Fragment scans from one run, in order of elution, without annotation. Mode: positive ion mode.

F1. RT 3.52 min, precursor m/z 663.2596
big peaks (> 20 %): 335.128; 297.115; 259.104; 191.071; 151.039; 137.059. mid-size peaks (5–20 %): 347.128; 277.089; 217.084; 178.071.

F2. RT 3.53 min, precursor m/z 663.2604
big peaks (> 20 %): 347.128; 321.111; 298.108; 297.113; 291.103; 191.074; 151.036; 137.058; 122.032. mid-size peaks (5–20 %): 663.266.

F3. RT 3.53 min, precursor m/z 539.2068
big peaks (> 20 %): 539.207; 521.195; 347.128; 335.126; 321.113; 271.080; 191.070; 175.074; 151.044; 137.059.

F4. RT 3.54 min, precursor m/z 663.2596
big peaks (> 20 %): 335.126; 333.112; 321.117; 297.111; 201.091; 191.069; 151.038; 137.059. mid-size peaks (5–20 %): 318.121; 237.093.

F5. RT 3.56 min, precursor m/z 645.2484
big peaks (> 20 %): 297.113; 137.059. mid-size peaks (5–20 %): 645.246; 521.199; 335.126; 321.109; 307.091; 298.120; 265.090; 201.090.

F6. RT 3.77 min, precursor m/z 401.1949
big peaks (> 20 %): 401.196; 360.156. mid-size peaks (5–20 %): 359.223; 325.280; 319.087; 230.140; 211.128; 211.104; 181.049; 84.045.

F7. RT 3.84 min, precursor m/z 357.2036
big peaks (> 20 %): 357.207. mid-size peaks (5–20 %): 221.152; 215.187; 201.162; 189.070; 147.118; 135.119; 133.100; 109.099; 99.079.

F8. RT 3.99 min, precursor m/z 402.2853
big peaks (> 20 %): 402.284; 287.203; 286.203; 174.074; 172.135. mid-size peaks (5–20 %): 359.413; 231.149; 230.141; 192.951; 159.120.

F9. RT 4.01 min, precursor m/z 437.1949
big peaks (> 20 %): 437.198. mid-size peaks (5–20 %): 348.976; 318.193; 307.102; 255.131; 225.077; 205.002; 170.899; 139.109; 117.073.

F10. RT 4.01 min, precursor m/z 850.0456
big peaks (> 20 %): 807.993; 437.196; 245.941. mid-size peaks (5–20 %): 808.991; 675.980; 562.001; 448.176; 246.932; 236.961; 227.920.

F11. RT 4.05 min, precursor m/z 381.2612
big peaks (> 20 %): 381.264; 335.150. mid-size peaks (5–20 %): 352.085; 255.129; 253.067; 251.081; 221.131; 213.057; 213.037; 171.063.

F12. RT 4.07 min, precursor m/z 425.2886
big peaks (> 20 %): 425.288. mid-size peaks (5–20 %): 217.103; 215.090. small peaks (≤ 5 %): 423.180; 281.183; 256.135; 245.943; 217.067; 187.069; 175.151.

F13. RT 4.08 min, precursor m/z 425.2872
big peaks (> 20 %): 425.287. mid-size peaks (5–20 %): 217.100; 216.013; 215.086; 215.053. small peaks (≤ 5 %): 280.133; 197.132; 173.078; 165.994; 83.009.

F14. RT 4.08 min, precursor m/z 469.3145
big peaks (> 20 %): 469.313. mid-size peaks (5–20 %): 260.118; 259.113; 140.073. small peaks (≤ 5 %): 299.168; 261.124; 205.146; 194.195; 169.083; 96.080.

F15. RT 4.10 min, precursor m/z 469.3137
big peaks (> 20 %): 469.317. mid-size peaks (5–20 %): 261.128; 259.118; 171.063. small peaks (≤ 5 %): 403.106; 263.937; 189.125; 163.140; 144.958; 127.035.

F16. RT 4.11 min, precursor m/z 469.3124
big peaks (> 20 %): 469.313. mid-size peaks (5–20 %): 261.124; 260.114; 259.113; 173.080. small peaks (≤ 5 %): 467.265; 352.100; 251.059; 135.116; 127.034.

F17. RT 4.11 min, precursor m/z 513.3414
big peaks (> 20 %): 513.342; 303.138; 217.105. mid-size peaks (5–20 %): 365.275; 306.358; 215.075; 197.049; 171.061; 123.076; 121.041.

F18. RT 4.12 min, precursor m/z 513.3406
big peaks (> 20 %): 513.341; 303.141. mid-size peaks (5–20 %): 217.107; 215.091. small peaks (≤ 5 %): 510.969; 306.148; 304.145; 260.116; 259.117; 111.045.

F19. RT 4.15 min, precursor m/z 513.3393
big peaks (> 20 %): 513.344. mid-size peaks (5–20 %): 419.097; 411.259; 401.221; 339.223; 334.241; 303.088; 259.114; 204.834; 99.078.

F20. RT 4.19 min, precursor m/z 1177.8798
big peaks (> 20 %): 785.592; 358.283; 357.279. mid-size peaks (5–20 %): 786.599; 375.291; 339.273. small peaks (≤ 5 %): 787.596; 275.200; 215.178; 207.136.

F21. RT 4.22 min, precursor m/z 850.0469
big peaks (> 20 %): 809.008; 808.001. mid-size peaks (5–20 %): 675.985; 583.963; 515.955; 459.242; 267.067; 248.916; 246.919; 200.998.

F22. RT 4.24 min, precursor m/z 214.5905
big peaks (> 20 %): 203.083; 193.063. mid-size peaks (5–20 %): 213.071; 211.067; 195.075; 180.000; 179.004; 173.991; 160.995; 160.027.

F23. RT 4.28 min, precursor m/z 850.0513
big peaks (> 20 %): 808.010; 175.988. mid-size peaks (5–20 %): 808.987; 694.000; 675.956; 655.967; 548.164; 299.930; 247.022; 227.922.

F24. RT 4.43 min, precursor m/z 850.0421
big peaks (> 20 %): 807.995. mid-size peaks (5–20 %): 809.005; 694.005; 676.988; 675.968; 543.963; 451.954; 388.981; 245.936; 95.009.

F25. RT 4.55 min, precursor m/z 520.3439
big peaks (> 20 %): 520.346; 184.071; 104.105. mid-size peaks (5–20 %): 517.265; 502.340; 393.157; 319.009; 216.905; 125.002; 109.098.

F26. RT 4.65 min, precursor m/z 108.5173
big peaks (> 20 %): 87.004. mid-size peaks (5–20 %): 96.012.

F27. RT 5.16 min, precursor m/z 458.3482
big peaks (> 20 %): 458.347; 342.263; 230.139. mid-size peaks (5–20 %): 346.222; 286.201. small peaks (≤ 5 %): 419.290; 287.204; 188.109; 174.079; 159.118.

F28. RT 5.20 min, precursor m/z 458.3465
big peaks (> 20 %): 458.351; 230.138. mid-size peaks (5–20 %): 346.224; 342.261; 287.209; 286.228; 286.198; 230.112; 174.077; 80.951.

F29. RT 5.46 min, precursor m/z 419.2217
big peaks (> 20 %): 400.287; 362.292; 351.183; 229.200; 193.039; 175.102; 165.128; 157.012; 153.091; 95.046.

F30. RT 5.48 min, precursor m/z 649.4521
big peaks (> 20 %): 649.452. small peaks (≤ 5 %): 581.129; 578.360; 567.320; 481.238; 463.284; 460.282; 290.098; 252.093; 110.069.

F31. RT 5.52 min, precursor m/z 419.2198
big peaks (> 20 %): 419.223. mid-size peaks (5–20 %): 358.237; 340.062; 304.952; 267.867; 250.176; 246.061; 143.069; 82.944.

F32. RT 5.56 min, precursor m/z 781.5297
big peaks (> 20 %): 781.530. mid-size peaks (5–20 %): 693.993. small peaks (≤ 5 %): 764.049; 691.456; 320.931; 267.282; 261.041; 243.942; 193.128; 125.056.

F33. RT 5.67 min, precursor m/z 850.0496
big peaks (> 20 %): 850.041; 808.991; 808.005. mid-size peaks (5–20 %): 707.785; 317.977; 246.917; 245.937; 243.939; 238.957; 227.917.

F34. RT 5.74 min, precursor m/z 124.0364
big peaks (> 20 %): 124.037. mid-size peaks (5–20 %): 121.033; 115.964; 112.043; 109.018; 84.974.

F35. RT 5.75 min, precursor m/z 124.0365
big peaks (> 20 %): 124.038. mid-size peaks (5–20 %): 112.041; 107.009; 99.950; 96.007.

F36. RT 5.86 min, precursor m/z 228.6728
big peaks (> 20 %): 227.099; 223.136; 208.145; 207.149; 207.101; 193.122; 193.068; 165.068; 154.114; 98.974.

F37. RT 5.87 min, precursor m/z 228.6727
big peaks (> 20 %): 207.142; 193.128; 185.119. mid-size peaks (5–20 %): 227.090; 209.150; 196.119; 188.067; 171.080; 155.067; 154.108.

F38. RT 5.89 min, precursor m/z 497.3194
big peaks (> 20 %): 497.318. mid-size peaks (5–20 %): 494.315; 232.132; 169.103; 80.057. small peaks (≤ 5 %): 494.816; 430.670; 177.119; 133.085; 89.051.

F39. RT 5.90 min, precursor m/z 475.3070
big peaks (> 20 %): 475.306. small peaks (≤ 5 %): 472.815; 457.353; 413.287; 299.853; 183.214; 177.100; 155.101; 90.065; 89.065.

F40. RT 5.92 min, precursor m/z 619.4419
big peaks (> 20 %): 619.438. mid-size peaks (5–20 %): 559.597; 247.930; 189.129. small peaks (≤ 5 %): 557.944; 525.742; 475.989; 264.930; 248.916; 180.973.

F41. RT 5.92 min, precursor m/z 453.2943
big peaks (> 20 %): 453.294; 368.210. mid-size peaks (5–20 %): 402.132; 382.264; 328.276; 324.140; 262.055; 200.872; 135.121; 89.058.

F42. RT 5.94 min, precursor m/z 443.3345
big peaks (> 20 %): 443.333. small peaks (≤ 5 %): 395.214; 381.114; 296.094; 264.061; 241.041; 217.198; 171.120; 137.054; 125.040.

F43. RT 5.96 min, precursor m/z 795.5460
big peaks (> 20 %): 795.545. mid-size peaks (5–20 %): 538.535; 101.064. small peaks (≤ 5 %): 792.070; 752.007; 707.497; 663.423; 389.972; 379.133; 290.888.

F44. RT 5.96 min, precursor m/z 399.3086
big peaks (> 20 %): 399.305. mid-size peaks (5–20 %): 397.214; 381.340; 337.194; 201.122; 144.026; 123.043; 109.099; 107.087; 95.076.

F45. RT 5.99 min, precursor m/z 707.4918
big peaks (> 20 %): 707.490. small peaks (≤ 5 %): 664.076; 661.004; 649.858; 648.538; 379.138; 296.136; 289.178; 269.112; 80.055.

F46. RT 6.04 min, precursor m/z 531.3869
big peaks (> 20 %): 531.388. small peaks (≤ 5 %): 471.265; 468.691; 444.972; 395.893; 298.901; 204.113; 131.092; 96.100; 89.058.

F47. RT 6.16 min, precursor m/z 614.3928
big peaks (> 20 %): 614.393. mid-size peaks (5–20 %): 133.086; 89.058. small peaks (≤ 5 %): 612.873; 612.407; 611.875; 308.228; 166.092; 144.079; 135.105.

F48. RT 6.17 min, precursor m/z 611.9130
big peaks (> 20 %): 611.911; 609.397; 609.337; 397.211; 243.153; 188.101; 177.111; 166.089; 133.084; 89.059.

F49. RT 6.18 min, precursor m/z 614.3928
big peaks (> 20 %): 614.388. mid-size peaks (5–20 %): 592.872; 592.390; 570.869; 188.105; 166.089; 159.111; 146.049; 144.076; 133.083.

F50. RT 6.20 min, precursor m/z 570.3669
big peaks (> 20 %): 570.368. small peaks (≤ 5 %): 568.397; 567.887; 548.854; 548.349; 188.102; 177.111; 166.090; 133.087; 89.059.

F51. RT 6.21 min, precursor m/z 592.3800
big peaks (> 20 %): 592.380; 589.427; 570.372. mid-size peaks (5–20 %): 540.288; 435.207; 408.856; 353.171; 285.281; 188.104; 157.064.

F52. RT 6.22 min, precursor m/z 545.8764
big peaks (> 20 %): 526.339; 378.209; 254.144; 188.102; 177.108; 166.091; 144.078; 133.086; 117.091; 89.058.

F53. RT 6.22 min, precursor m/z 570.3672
big peaks (> 20 %): 570.368. mid-size peaks (5–20 %): 567.349; 545.269; 427.312; 403.186; 333.198; 322.043; 207.052; 188.103; 89.059.

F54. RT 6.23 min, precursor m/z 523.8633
big peaks (> 20 %): 417.240; 333.189; 197.236; 188.101; 177.111; 166.089; 144.077; 133.087; 124.079; 89.059.

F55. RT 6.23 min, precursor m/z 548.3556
big peaks (> 20 %): 548.357. mid-size peaks (5–20 %): 545.396; 545.346; 89.059. small peaks (≤ 5 %): 545.845; 537.504; 526.341; 257.889; 210.117; 133.086.

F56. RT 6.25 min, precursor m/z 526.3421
big peaks (> 20 %): 526.340. mid-size peaks (5–20 %): 523.841. small peaks (≤ 5 %): 504.327; 417.249; 188.101; 166.091; 144.079; 117.091; 89.063; 87.046.

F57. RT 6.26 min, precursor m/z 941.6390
big peaks (> 20 %): 941.640. small peaks (≤ 5 %): 938.681; 938.618; 937.713; 909.625; 719.496; 569.297; 219.136; 185.083; 171.093.

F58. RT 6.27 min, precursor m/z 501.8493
big peaks (> 20 %): 479.304; 377.184; 286.212; 177.109; 168.109; 144.079; 136.975; 89.059; 85.100; 80.055.

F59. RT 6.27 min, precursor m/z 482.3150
big peaks (> 20 %): 482.314. small peaks (≤ 5 %): 479.815; 479.307; 188.103; 177.110; 166.089; 144.075; 133.086; 89.060; 85.100.

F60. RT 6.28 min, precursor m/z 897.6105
big peaks (> 20 %): 897.613. small peaks (≤ 5 %): 894.667; 893.659; 877.634; 876.650; 457.814; 353.272; 265.166; 177.111; 89.060.

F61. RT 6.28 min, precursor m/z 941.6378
big peaks (> 20 %): 941.640. small peaks (≤ 5 %): 938.690; 937.699; 870.336; 853.594; 690.154; 273.135; 251.054; 215.091; 89.062.

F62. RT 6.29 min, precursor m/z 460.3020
big peaks (> 20 %): 460.301. small peaks (≤ 5 %): 457.793; 457.299; 351.202; 188.104; 177.113; 166.090; 155.099; 133.084; 89.060.

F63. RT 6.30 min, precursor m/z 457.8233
big peaks (> 20 %): 351.173; 188.102; 144.076; 133.089; 89.058. mid-size peaks (5–20 %): 233.079; 220.082; 166.085; 137.055; 124.082.

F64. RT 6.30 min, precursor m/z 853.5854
big peaks (> 20 %): 853.585. small peaks (≤ 5 %): 851.638; 850.635; 849.632; 832.598; 809.005; 808.000; 177.112; 133.085.

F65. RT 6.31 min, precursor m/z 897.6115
big peaks (> 20 %): 897.612. small peaks (≤ 5 %): 894.658; 893.656; 876.620; 809.540; 375.215; 197.106; 177.134; 145.013; 89.061.

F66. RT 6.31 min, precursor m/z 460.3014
big peaks (> 20 %): 460.303. mid-size peaks (5–20 %): 277.086; 89.057. small peaks (≤ 5 %): 439.328; 423.190; 351.698; 233.114; 203.146; 188.110; 147.084.

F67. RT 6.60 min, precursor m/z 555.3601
big peaks (> 20 %): 555.361. mid-size peaks (5–20 %): 533.347; 166.089; 144.080; 133.088. small peaks (≤ 5 %): 545.971; 422.257; 221.135; 125.135; 90.060.

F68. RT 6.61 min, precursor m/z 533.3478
big peaks (> 20 %): 533.349. small peaks (≤ 5 %): 511.338; 232.125; 221.149; 188.104; 177.124; 166.088; 144.074; 133.082; 89.058.

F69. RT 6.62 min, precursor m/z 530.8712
big peaks (> 20 %): 513.395; 485.362; 421.243; 413.014; 388.744; 188.099; 177.111; 166.089; 146.093; 89.057.

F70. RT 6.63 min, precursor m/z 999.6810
big peaks (> 20 %): 999.682. small peaks (≤ 5 %): 995.721; 867.589; 254.011; 185.885; 183.095; 181.105; 180.070; 167.010; 89.061.

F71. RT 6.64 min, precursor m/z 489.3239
big peaks (> 20 %): 489.322. small peaks (≤ 5 %): 486.820; 478.328; 373.218; 177.111; 166.089; 144.079; 133.085; 124.081; 89.059.

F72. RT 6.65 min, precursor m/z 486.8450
big peaks (> 20 %): 481.264; 463.250; 225.075; 221.137; 177.112; 134.086; 133.083; 124.082; 122.064; 89.058.

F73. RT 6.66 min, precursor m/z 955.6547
big peaks (> 20 %): 955.650. mid-size peaks (5–20 %): 951.673. small peaks (≤ 5 %): 953.650; 952.672; 877.398; 243.121; 232.928; 157.020; 133.090; 117.096.

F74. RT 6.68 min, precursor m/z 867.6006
big peaks (> 20 %): 867.602. small peaks (≤ 5 %): 864.647; 863.643; 343.323; 89.062.

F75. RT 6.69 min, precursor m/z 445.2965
big peaks (> 20 %): 445.295. mid-size peaks (5–20 %): 177.108; 89.059. small peaks (≤ 5 %): 409.672; 280.690; 207.040; 189.011; 123.077; 111.110; 87.042.

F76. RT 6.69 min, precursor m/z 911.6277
big peaks (> 20 %): 911.627. small peaks (≤ 5 %): 890.674; 869.564; 824.600; 823.579; 779.552; 332.095; 273.140; 271.156; 199.053.

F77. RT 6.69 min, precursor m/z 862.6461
big peaks (> 20 %): 862.647; 846.623; 177.112; 89.056. mid-size peaks (5–20 %): 845.630; 635.393; 343.313; 265.169; 134.088; 131.072.

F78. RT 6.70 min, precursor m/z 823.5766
big peaks (> 20 %): 823.576. small peaks (≤ 5 %): 820.636; 819.623; 177.108; 133.084; 89.061.

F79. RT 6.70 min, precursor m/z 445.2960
big peaks (> 20 %): 445.295. mid-size peaks (5–20 %): 407.339; 178.120; 166.089; 139.162; 131.051; 107.088; 89.061; 86.102. small peaks (≤ 5 %): 409.334.

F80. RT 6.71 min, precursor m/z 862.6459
big peaks (> 20 %): 862.639; 845.619; 825.587; 823.573; 199.129; 155.097; 133.091; 89.057. mid-size peaks (5–20 %): 513.909; 221.130.

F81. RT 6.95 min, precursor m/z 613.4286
big peaks (> 20 %): 613.430. small peaks (≤ 5 %): 611.320; 451.177; 389.870; 332.190; 331.166; 310.285; 301.128; 163.072; 123.039.

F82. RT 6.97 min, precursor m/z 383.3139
big peaks (> 20 %): 383.311. mid-size peaks (5–20 %): 381.167; 200.997; 163.006; 159.007; 150.992; 125.129; 123.055; 95.078; 91.054.

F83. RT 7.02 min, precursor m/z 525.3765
big peaks (> 20 %): 525.379. mid-size peaks (5–20 %): 442.699; 425.108; 342.921; 293.888; 249.117; 247.032; 184.017; 155.066; 127.050.

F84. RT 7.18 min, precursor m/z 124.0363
big peaks (> 20 %): 124.033; 83.060.

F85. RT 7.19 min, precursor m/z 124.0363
big peaks (> 20 %): 124.035; 77.497.

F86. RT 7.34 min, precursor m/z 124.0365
big peaks (> 20 %): 124.035. mid-size peaks (5–20 %): 115.963.

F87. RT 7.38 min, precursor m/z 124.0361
big peaks (> 20 %): 124.034; 108.008; 107.055; 93.001.

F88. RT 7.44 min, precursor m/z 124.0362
big peaks (> 20 %): 124.037; 96.068.

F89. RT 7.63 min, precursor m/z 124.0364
big peaks (> 20 %): 124.038. mid-size peaks (5–20 %): 116.970.

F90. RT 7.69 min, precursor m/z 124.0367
big peaks (> 20 %): 124.039; 83.061.

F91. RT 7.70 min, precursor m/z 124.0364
big peaks (> 20 %): 124.086; 124.037. mid-size peaks (5–20 %): 123.963; 123.084.

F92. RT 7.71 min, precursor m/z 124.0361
big peaks (> 20 %): 124.036; 97.008.

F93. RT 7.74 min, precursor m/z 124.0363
big peaks (> 20 %): 124.085; 124.037. mid-size peaks (5–20 %): 123.090; 123.040.

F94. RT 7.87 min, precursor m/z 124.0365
big peaks (> 20 %): 124.038. mid-size peaks (5–20 %): 83.061.

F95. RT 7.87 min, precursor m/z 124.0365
big peaks (> 20 %): 83.058.

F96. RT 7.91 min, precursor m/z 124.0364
big peaks (> 20 %): 124.038. mid-size peaks (5–20 %): 115.965.

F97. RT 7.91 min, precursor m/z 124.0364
big peaks (> 20 %): 124.038; 83.059.

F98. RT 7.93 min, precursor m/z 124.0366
big peaks (> 20 %): 124.037. mid-size peaks (5–20 %): 83.063.

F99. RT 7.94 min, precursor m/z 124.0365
big peaks (> 20 %): 124.036; 97.981.

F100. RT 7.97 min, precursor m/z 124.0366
big peaks (> 20 %): 124.037; 83.060.

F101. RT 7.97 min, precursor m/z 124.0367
big peaks (> 20 %): 124.037; 83.059.

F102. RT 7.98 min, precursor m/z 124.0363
big peaks (> 20 %): 124.086; 124.036. mid-size peaks (5–20 %): 123.120; 123.094. small peaks (≤ 5 %): 123.163.

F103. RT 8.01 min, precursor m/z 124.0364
big peaks (> 20 %): 124.039. mid-size peaks (5–20 %): 83.057.

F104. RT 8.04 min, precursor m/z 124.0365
big peaks (> 20 %): 122.081; 113.962; 83.064.

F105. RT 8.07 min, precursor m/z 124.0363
big peaks (> 20 %): 124.037. mid-size peaks (5–20 %): 84.045.

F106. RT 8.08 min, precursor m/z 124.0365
big peaks (> 20 %): 124.035. mid-size peaks (5–20 %): 83.060.

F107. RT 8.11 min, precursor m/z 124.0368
big peaks (> 20 %): 124.033; 93.072.

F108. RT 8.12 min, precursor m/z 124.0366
big peaks (> 20 %): 124.035; 105.072.

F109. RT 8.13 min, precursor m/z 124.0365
big peaks (> 20 %): 124.035. mid-size peaks (5–20 %): 102.944; 83.060.

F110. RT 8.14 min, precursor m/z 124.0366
big peaks (> 20 %): 124.087; 124.036. mid-size peaks (5–20 %): 124.064; 123.086. small peaks (≤ 5 %): 123.966; 123.054.

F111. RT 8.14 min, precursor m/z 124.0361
big peaks (> 20 %): 89.001.

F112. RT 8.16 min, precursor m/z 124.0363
big peaks (> 20 %): 124.035. mid-size peaks (5–20 %): 80.050.

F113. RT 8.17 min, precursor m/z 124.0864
big peaks (> 20 %): 124.088. mid-size peaks (5–20 %): 83.055.

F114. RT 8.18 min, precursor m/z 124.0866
big peaks (> 20 %): 124.087. mid-size peaks (5–20 %): 83.061.

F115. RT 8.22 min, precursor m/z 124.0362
big peaks (> 20 %): 124.040; 107.049. mid-size peaks (5–20 %): 88.004.

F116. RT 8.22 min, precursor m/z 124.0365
big peaks (> 20 %): 124.036. mid-size peaks (5–20 %): 83.061.

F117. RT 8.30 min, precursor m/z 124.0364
big peaks (> 20 %): 124.037. mid-size peaks (5–20 %): 97.009; 83.060.

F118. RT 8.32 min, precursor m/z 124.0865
big peaks (> 20 %): 124.086. mid-size peaks (5–20 %): 124.036; 123.095. small peaks (≤ 5 %): 123.056.
